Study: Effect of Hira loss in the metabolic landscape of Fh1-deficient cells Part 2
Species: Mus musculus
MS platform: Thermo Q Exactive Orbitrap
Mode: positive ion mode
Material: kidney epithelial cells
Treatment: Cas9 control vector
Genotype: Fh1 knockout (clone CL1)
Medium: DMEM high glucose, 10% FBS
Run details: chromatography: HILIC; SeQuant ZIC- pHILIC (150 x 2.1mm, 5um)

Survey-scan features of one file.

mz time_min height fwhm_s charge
132.088 9.78 1.4e6 10 -
184.073 9.80 1.7e6 30 -
284.107 9.80 1.6e6 16 -
515.213 9.82 2.0e7 9 1
104.107 9.82 6.6e6 16 -
262.102 9.82 1.6e6 9 -
129.066 9.85 1.4e7 9 1
126.022 9.85 8.5e6 10 -
83.060 9.85 3.2e6 20 -
537.194 9.85 2.0e6 10 1
102.128 9.85 1.9e6 41 -
362.083 9.85 1.4e6 12 -
469.198 9.87 4.6e6 14 1
132.093 9.87 1.7e6 17 -
133.074 9.89 6.8e6 6 -
104.107 9.91 3.3e6 9 -
133.080 9.93 1.5e7 6 -
280.092 9.93 6.1e6 17 1
104.107 9.97 1.5e6 5 -
156.077 9.99 7.2e7 10 1
110.071 9.99 9.9e6 20 1
110.027 10.03 8.1e6 11 1
367.164 10.05 3.5e6 19 1
190.107 10.07 2.0e6 26 1
239.139 10.07 1.9e6 28 1
178.059 10.07 1.4e6 16 1
171.113 10.10 9.4e6 9 1
102.128 10.12 1.5e6 9 -
445.165 10.12 1.5e6 16 -
101.071 10.20 2.5e6 5 -
130.044 10.22 2.3e6 16 -
102.128 10.22 1.6e6 22 -
84.044 10.24 1.2e7 5 -
170.058 10.24 4.1e6 14 -
130.045 10.24 2.2e6 4 -
147.076 10.28 8.1e8 6 -
358.164 10.28 1.1e7 20 1
130.050 10.33 6.9e8 14 1
147.070 10.33 7.7e6 10 -
147.084 10.33 2.6e6 14 -
147.125 10.33 2.5e6 8 -
147.067 10.33 1.5e6 13 -
171.076 10.35 3.4e7 15 1
84.044 10.35 2.2e7 11 1
101.071 10.35 1.3e7 11 1
147.072 10.35 7.2e6 9 -
148.073 10.35 7.1e6 15 -
149.080 10.35 5.5e6 14 -
102.055 10.35 3.8e6 14 -
147.069 10.35 2.6e6 15 -
131.047 10.35 2.4e6 14 -
293.145 10.35 2.1e6 16 -
147.055 10.35 1.9e6 9 -
147.093 10.35 1.5e6 11 -
148.080 10.37 5.5e7 14 1
147.082 10.37 5.6e6 15 -
130.055 10.37 4.7e6 14 -
83.060 10.37 2.7e6 36 -
147.095 10.37 2.3e6 5 -
147.027 10.37 1.9e6 9 -
130.065 10.37 1.8e6 7 -
147.060 10.37 1.3e6 10 -
147.081 10.39 4.4e6 18 -
130.054 10.39 3.7e6 15 -
130.010 10.39 1.4e6 7 -
147.028 10.41 1.5e6 14 -
169.058 10.43 1.0e7 18 -
133.061 10.45 3.6e6 10 -
148.080 10.47 1.8e7 10 -
234.077 10.47 5.3e6 16 1
90.055 10.51 1.9e7 8 1
104.071 10.51 1.1e7 8 1
131.053 10.51 8.4e6 16 -
110.071 10.51 2.6e6 10 -
301.142 10.51 1.6e6 11 -
86.060 10.51 1.3e6 14 -
87.044 10.53 1.3e6 7 -
90.055 10.58 1.2e7 6 -
251.069 10.60 1.0e7 11 1
118.086 10.64 1.5e6 14 1
315.158 10.64 1.4e6 25 -
106.050 10.68 3.4e6 4 -
666.131 10.70 9.4e6 10 1
110.071 10.70 3.7e6 5 1
156.077 10.72 2.5e7 10 -
194.084 10.72 6.9e6 50 1
423.182 10.72 2.9e6 11 1
76.039 10.74 6.1e6 10 1
348.070 10.74 3.2e6 11 1
559.158 10.74 1.7e6 9 1
212.095 10.76 2.3e8 31 1
110.071 10.76 3.2e6 7 1
296.116 10.76 1.3e6 31 -
106.050 10.78 2.4e7 10 1
83.060 10.78 2.3e6 5 -
88.039 10.78 1.4e6 10 -
171.113 10.81 8.3e6 22 -
332.561 10.81 4.9e6 10 2
664.116 10.83 1.3e7 14 1
361.183 10.83 2.6e6 10 1
123.055 10.83 1.7e6 9 -
272.171 10.83 1.4e6 11 1
519.179 10.85 1.2e7 20 1
190.107 10.85 1.9e6 44 -
308.091 10.87 2.6e8 15 1
83.060 10.87 2.6e6 14 -
615.174 10.89 6.0e6 17 1
179.048 10.89 2.8e6 15 1
102.055 10.89 1.9e6 5 -
227.114 10.91 2.7e6 11 1
148.060 10.93 1.6e8 5 1
216.063 10.95 1.1e7 10 1
427.151 10.95 1.3e6 10 1
130.050 10.97 5.6e7 11 1
102.055 10.97 8.2e6 9 1
148.054 10.97 1.5e6 11 -
523.147 10.97 1.5e6 11 1
84.044 10.99 4.5e6 11 1
149.064 11.01 1.0e7 10 1
330.073 11.01 5.1e6 22 1
102.128 11.03 1.7e6 40 1
102.055 11.05 4.1e6 6 -
176.103 11.07 5.2e6 5 1
159.076 11.07 3.1e6 5 1
249.108 11.09 1.7e6 7 1
513.139 11.12 1.4e6 7 -
491.157 11.14 3.6e6 21 1
83.060 11.14 1.9e6 10 1
395.161 11.16 1.2e7 26 -
184.057 11.16 1.8e6 4 -
184.066 11.18 9.3e6 17 -
184.060 11.18 2.6e6 11 -
184.007 11.18 1.7e6 9 -
184.090 11.18 1.5e6 14 -
184.002 11.18 1.5e6 6 -
185.070 11.22 5.1e6 16 1
578.227 11.22 4.2e6 11 1
184.073 11.24 1.4e9 15 1
367.139 11.24 1.2e8 15 1
262.050 11.24 6.8e6 26 -
550.205 11.24 6.3e6 10 1
125.000 11.24 3.7e6 14 -
98.984 11.24 1.8e6 19 -
831.280 11.26 1.5e6 16 -
184.065 11.28 9.6e6 17 -
831.030 11.28 2.3e6 14 -
184.095 11.28 1.4e6 16 -
134.045 11.28 1.3e6 9 -
184.062 11.30 3.5e6 15 -
427.106 11.32 2.1e6 20 -
102.128 11.32 1.7e6 10 -
83.060 11.34 2.3e6 12 -
396.164 11.34 1.5e6 27 -
184.007 11.34 1.5e6 6 -
830.862 11.36 1.5e6 17 -
343.123 11.38 2.1e6 21 -
245.113 11.41 6.0e6 10 1
428.179 11.41 3.2e6 10 1
360.150 11.41 2.2e6 22 1
830.946 11.41 1.9e6 21 -
365.105 11.45 2.3e6 11 -
171.113 11.47 6.0e6 12 -
206.055 11.47 3.3e6 30 -
184.066 11.47 2.1e6 7 -
831.196 11.47 1.8e6 40 -
831.113 11.47 1.7e6 30 -
831.279 11.49 1.7e6 14 -
258.110 11.57 3.3e6 5 -
132.077 11.57 3.1e6 5 -
192.032 11.57 3.1e6 11 1
171.113 11.61 7.0e6 11 -
98.984 11.61 1.5e6 10 -
83.060 11.63 1.5e6 5 -
173.021 11.63 1.3e6 9 -
231.097 11.68 3.4e6 10 1
104.107 11.70 2.4e7 5 -
83.060 11.70 1.6e6 8 -
330.073 11.72 1.4e6 28 -
399.144 11.74 2.1e7 21 1
146.165 11.74 3.1e6 9 1
234.077 11.76 9.8e6 9 1
273.119 11.76 7.7e6 6 1
171.113 11.76 7.3e6 6 -
262.151 11.76 2.7e6 8 1
484.207 11.76 1.3e6 8 1
130.050 11.78 3.6e6 35 1
156.077 11.78 3.1e6 11 1
147.076 11.80 4.2e6 29 1
296.064 11.80 3.6e6 7 1
519.179 11.80 2.3e6 14 1
104.107 11.82 7.3e7 12 -
276.119 11.82 2.6e6 8 1
212.091 11.86 1.5e6 19 -
608.088 11.91 7.9e6 10 1
212.043 11.91 6.0e6 10 1
204.087 11.91 3.3e6 10 1
625.115 11.91 1.9e6 10 1
83.060 11.91 1.8e6 146 -
190.107 11.91 1.8e6 48 -
104.107 12.03 7.7e7 24 -
232.140 12.03 1.8e6 8 -
265.112 12.07 2.0e6 8 1
428.036 12.09 4.4e6 20 1
105.110 12.09 4.3e6 29 -
204.087 12.12 2.7e6 6 1
335.073 12.16 3.8e6 9 1
98.984 12.18 4.0e6 14 -
140.011 12.18 2.0e6 16 -
416.860 12.24 2.5e6 28 -
617.822 12.41 2.1e6 39 2
618.198 12.41 1.7e6 38 -
706.225 12.41 1.4e6 40 -
171.113 12.45 5.1e6 11 -
265.112 12.45 4.2e6 25 1
618.073 12.49 2.2e6 45 -
617.948 12.49 2.1e6 44 -
706.082 12.49 1.5e6 43 -
291.130 12.72 4.2e7 9 1
584.088 12.75 4.8e6 10 1
405.009 12.75 3.3e6 10 1
422.036 12.75 2.0e6 11 1
242.642 12.77 3.3e6 11 2
171.113 12.79 5.4e6 16 -
327.596 12.87 2.3e6 10 2
508.003 12.95 1.9e7 15 1
194.085 12.95 4.8e6 299 1
212.095 12.98 1.2e8 83 1
136.062 12.98 4.5e6 18 1
290.146 13.00 2.6e6 10 1
375.114 13.04 2.6e6 9 1
147.076 13.08 3.5e6 5 -
238.038 13.31 2.3e7 9 1
613.159 13.35 6.2e6 9 1
171.113 13.35 5.5e6 28 -
104.071 13.35 3.4e6 311 1
307.083 13.35 1.9e6 9 2
203.150 13.39 6.4e6 13 1
263.087 13.52 2.2e6 8 1
714.642 13.58 1.6e6 37 -
171.113 13.69 5.2e6 9 -
484.975 13.75 1.4e6 18 1
502.002 13.77 2.0e6 20 1
714.726 13.77 1.5e6 39 -
171.113 13.79 5.1e6 6 -
171.113 13.86 5.3e6 6 -
357.249 13.86 1.5e6 15 1
189.160 13.92 8.1e6 11 1
171.113 13.96 5.1e6 9 -
424.102 14.15 1.2e7 8 1
446.084 14.15 1.4e6 10 1
137.071 14.19 8.2e7 15 1
138.074 14.19 6.4e6 13 1
171.113 14.19 5.3e6 14 -
598.068 14.40 2.2e6 10 1
171.113 14.42 5.0e6 10 -
161.128 14.49 2.0e6 14 1
171.113 14.51 4.9e6 8 -
246.181 14.76 5.2e6 13 1
171.113 14.78 4.8e6 9 -
102.128 15.21 2.0e6 359 -
147.113 15.23 5.2e7 13 1
148.116 15.23 3.5e6 11 1
130.086 15.25 2.4e7 13 1
358.200 15.25 2.0e7 13 1
423.183 15.25 1.7e6 19 1
146.165 15.27 5.2e6 15 1
169.095 15.27 1.4e6 18 -
171.113 15.40 4.9e6 5 -
175.119 15.63 1.4e8 16 1
171.113 15.63 4.7e6 10 -
146.165 15.63 4.4e6 15 1
386.206 15.65 9.0e6 16 1
176.116 15.65 1.9e6 15 1
171.113 15.78 4.9e6 9 -
189.135 15.86 1.8e6 14 1
171.113 15.92 4.8e6 8 -
171.113 16.28 5.1e6 36 -
171.113 16.63 4.8e6 24 -
171.113 17.01 4.9e6 12 -
239.139 17.12 2.3e6 322 -
171.113 17.20 4.7e6 6 -
171.113 17.29 4.7e6 15 -
146.165 17.46 5.5e6 58 -
234.077 17.56 4.7e6 141 1
146.165 17.61 6.5e6 10 1
212.033 17.73 1.7e6 24 -
130.958 17.81 3.2e6 21 -
128.960 17.81 2.1e6 19 -
674.838 17.83 1.7e6 14 -
842.803 17.83 1.7e6 15 -
696.820 17.83 1.5e6 15 1
844.775 17.83 1.5e6 15 -
764.738 17.83 1.4e6 15 -
446.846 17.86 2.1e7 16 1
570.847 17.86 1.3e7 16 1
552.810 17.86 1.1e7 16 1
592.828 17.86 7.7e6 16 1
676.811 17.86 7.1e6 16 1
800.812 17.86 6.9e6 16 1
314.902 17.86 5.6e6 18 1
614.810 17.86 5.4e6 16 1
592.802 17.86 3.6e6 15 -
658.774 17.86 3.4e6 16 1
420.867 17.86 3.3e6 16 -
760.793 17.86 2.8e6 15 1
128.969 17.86 1.6e6 15 -
864.784 17.86 1.5e6 14 1
234.918 17.88 1.4e8 19 1
274.910 17.88 1.0e8 19 1
168.946 17.88 7.1e7 21 -
318.900 17.88 4.4e7 19 -
402.882 17.88 2.6e7 18 1
424.864 17.88 1.9e7 16 1
380.900 17.88 1.5e7 19 1
464.883 17.88 1.5e7 17 1
716.829 17.88 9.9e6 16 1
358.892 17.88 5.4e6 16 1
128.957 17.88 3.9e6 20 -
720.774 17.88 2.5e6 16 1
128.939 17.88 1.7e6 13 -
862.812 17.88 1.5e6 16 1
229.141 17.88 1.4e6 29 -
486.865 17.90 1.6e7 18 1
252.928 17.90 1.3e7 19 1
632.847 17.90 1.2e7 16 1
548.865 17.90 1.2e7 16 1
526.883 17.90 1.1e7 19 1
486.838 17.90 1.1e7 16 1
508.847 17.90 9.2e6 16 -
530.829 17.90 6.4e6 15 1
738.811 17.90 6.1e6 15 1
694.847 17.90 5.2e6 16 1
884.794 17.90 4.8e6 15 1
636.792 17.90 4.8e6 15 1
698.793 17.90 4.4e6 15 1
778.829 17.90 3.5e6 16 1
811.802 17.90 2.7e6 13 1
358.918 17.90 2.6e6 19 -
769.811 17.90 2.6e6 14 -
685.829 17.90 2.1e6 13 -
826.739 17.90 1.5e6 13 -
442.901 17.90 1.4e6 19 -
128.953 17.92 4.7e8 21 1
340.882 17.92 4.9e7 18 1
380.874 17.92 2.8e7 18 1
296.918 17.92 2.3e7 19 1
208.938 17.92 1.1e7 20 -
654.829 17.92 9.5e6 16 1
212.936 17.92 5.5e6 20 -
822.793 17.92 5.1e6 15 1
782.775 17.92 2.9e6 13 -
758.820 17.92 2.1e6 14 1
853.794 17.92 2.1e6 14 1
727.820 17.92 2.1e6 13 1
804.757 17.92 2.0e6 15 1
780.802 17.92 1.6e6 13 -
643.838 17.92 1.6e6 14 1
309.203 17.92 1.5e6 21 -
895.785 17.92 1.4e6 11 1
665.820 17.92 1.3e6 13 -
610.865 17.94 5.0e6 17 -
354.895 17.94 2.2e6 18 -
319.903 17.94 1.6e6 19 -
274.935 17.96 2.0e6 20 -
128.947 17.96 1.3e6 21 -
144.927 17.98 2.9e6 4 -
128.949 18.04 1.7e6 6 -
396.848 18.06 3.2e6 8 -
462.820 18.06 1.7e6 8 -
502.839 18.06 1.6e6 8 -
440.839 18.06 1.5e6 8 -
564.839 18.06 1.4e6 8 -
250.892 18.09 2.0e7 9 1
290.884 18.09 1.1e7 8 1
334.874 18.09 5.4e6 8 1
356.856 18.09 4.6e6 9 -
312.892 18.09 2.9e6 9 1
418.856 18.09 2.6e6 8 -
268.902 18.09 2.1e6 9 -
396.874 18.09 2.0e6 8 -
480.857 18.09 1.7e6 8 -
542.857 18.09 1.6e6 6 -
224.912 18.09 1.5e6 9 -
144.927 18.11 8.1e7 10 1
184.920 18.11 1.3e7 10 1
372.830 18.11 2.5e6 8 -
412.822 18.11 1.5e6 8 -
228.910 18.11 1.3e6 8 -
266.865 18.13 1.2e7 10 1
78.956 18.13 5.7e6 13 -
306.858 18.13 5.5e6 8 1
350.848 18.13 3.0e6 9 1
328.866 18.13 1.8e6 9 -
200.894 18.15 8.6e6 10 -
322.832 18.15 2.7e6 9 -
366.822 18.15 1.8e6 9 -
160.901 18.17 4.4e7 11 1
282.839 18.17 6.7e6 9 1
176.875 18.19 1.3e7 9 1
94.930 18.19 6.0e6 11 -
